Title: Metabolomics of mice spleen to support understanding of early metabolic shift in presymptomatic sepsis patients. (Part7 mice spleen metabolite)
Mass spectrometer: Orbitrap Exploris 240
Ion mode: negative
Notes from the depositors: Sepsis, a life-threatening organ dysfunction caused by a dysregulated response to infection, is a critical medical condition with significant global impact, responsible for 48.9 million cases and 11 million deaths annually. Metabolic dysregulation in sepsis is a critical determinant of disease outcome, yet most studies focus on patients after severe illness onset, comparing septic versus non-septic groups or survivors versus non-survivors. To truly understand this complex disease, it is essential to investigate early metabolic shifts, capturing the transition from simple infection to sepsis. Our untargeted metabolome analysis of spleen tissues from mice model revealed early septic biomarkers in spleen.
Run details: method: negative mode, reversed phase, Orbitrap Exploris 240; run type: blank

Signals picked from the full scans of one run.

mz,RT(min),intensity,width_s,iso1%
147.947,0.69,3.3e4,6,-
171.904,0.69,3.0e4,35,-
212.876,0.69,2.8e4,7,-
646.687,0.71,2.9e4,41,-
495.792,0.71,2.6e4,5,-
277.877,0.71,2.3e4,41,-
136.906,0.74,2.3e4,47,-
117.936,0.75,5.2e4,45,-
309.856,0.80,4.2e4,42,-
93.909,0.80,3.4e4,29,-
100.905,0.80,2.5e4,13,-
158.893,0.80,2.4e4,10,-
143.910,0.81,2.5e4,22,-
208.934,0.82,3.6e4,39,-
107.907,0.82,2.7e4,28,-
261.851,0.82,2.6e4,18,-
143.865,0.82,2.5e4,39,-
267.848,0.83,3.2e4,51,-
224.921,0.83,2.9e4,38,-
275.919,0.86,8.2e4,22,-
352.853,0.86,8.0e4,43,-
220.909,0.86,7.6e4,34,-
242.887,0.86,6.6e4,26,-
171.879,0.86,5.8e4,17,-
128.871,0.86,3.1e4,16,-
181.907,0.86,2.9e4,47,-
257.857,0.86,2.8e4,25,-
303.913,0.87,7.0e4,19,-
500.784,0.87,4.1e4,29,-
332.796,0.87,2.4e4,20,-
469.782,0.87,2.4e4,36,-
228.897,0.88,2.5e4,19,-
205.936,0.90,5.5e4,46,-
161.045,0.90,3.0e4,52,-
169.907,0.92,9.9e4,37,-
293.885,0.92,8.8e4,20,-
455.786,0.92,3.6e4,46,-
203.844,0.92,3.6e4,15,-
342.825,0.92,3.2e4,9,-
248.904,0.93,9.6e4,40,-
265.890,0.93,8.4e4,19,-
252.916,0.93,8.3e4,42,-
210.879,0.93,7.4e4,19,-
195.811,0.93,6.8e4,34,-
230.843,0.93,5.7e4,27,-
119.908,0.93,5.1e4,4,-
283.856,0.93,5.1e4,11,-
173.876,0.93,3.7e4,26,-
285.853,0.93,3.3e4,15,-
267.887,0.93,2.6e4,18,-
257.819,0.95,5.8e4,38,-
255.822,0.95,5.1e4,40,-
141.913,0.95,4.7e4,40,-
240.872,0.95,4.3e4,38,-
150.876,0.95,2.8e4,31,-
295.882,0.95,2.5e4,23,-
316.870,0.98,4.1e4,7,-
250.908,0.98,2.7e4,6,-
218.970,0.99,9.8e4,4,-
204.974,0.99,8.1e4,4,-
323.900,0.99,7.9e4,4,-
168.949,0.99,7.3e4,4,-
175.983,0.99,7.2e4,3,-
219.950,0.99,7.1e4,4,-
295.905,0.99,6.3e4,4,-
194.990,0.99,6.2e4,3,-
195.968,0.99,5.0e4,4,-
221.988,0.99,5.0e4,4,-
223.963,0.99,4.5e4,3,-
296.913,0.99,4.5e4,3,-
148.984,0.99,4.0e4,3,-
298.914,0.99,3.8e4,3,-
217.872,0.99,2.9e4,4,-
118.993,1.01,7.4e4,5,-
201.071,1.01,6.4e4,6,-
203.074,1.01,5.7e4,4,-
198.942,1.01,3.6e4,5,-
104.929,1.02,9.3e4,4,-
192.929,1.02,8.6e4,9,-
320.886,1.02,8.4e4,6,-
342.854,1.02,7.8e4,2,-
341.857,1.02,7.5e4,3,-
148.939,1.02,5.3e4,5,-
194.924,1.02,4.8e4,7,-
257.955,1.02,4.4e4,5,-
130.939,1.02,3.6e4,6,-
105.947,1.02,3.6e4,2,-
310.855,1.02,3.3e4,3,-
258.951,1.02,3.2e4,5,-
108.989,1.03,7.6e4,4,-
230.956,1.03,7.0e4,4,-
184.950,1.03,3.5e4,6,-
154.974,1.04,5.5e4,7,-
239.903,1.05,9.8e4,4,-
275.919,1.05,5.4e4,4,-
211.918,1.05,2.3e4,7,-
326.830,1.07,4.3e4,3,-
308.864,1.07,3.4e4,3,-
206.904,1.08,7.0e4,2,-
100.905,1.08,6.4e4,3,-
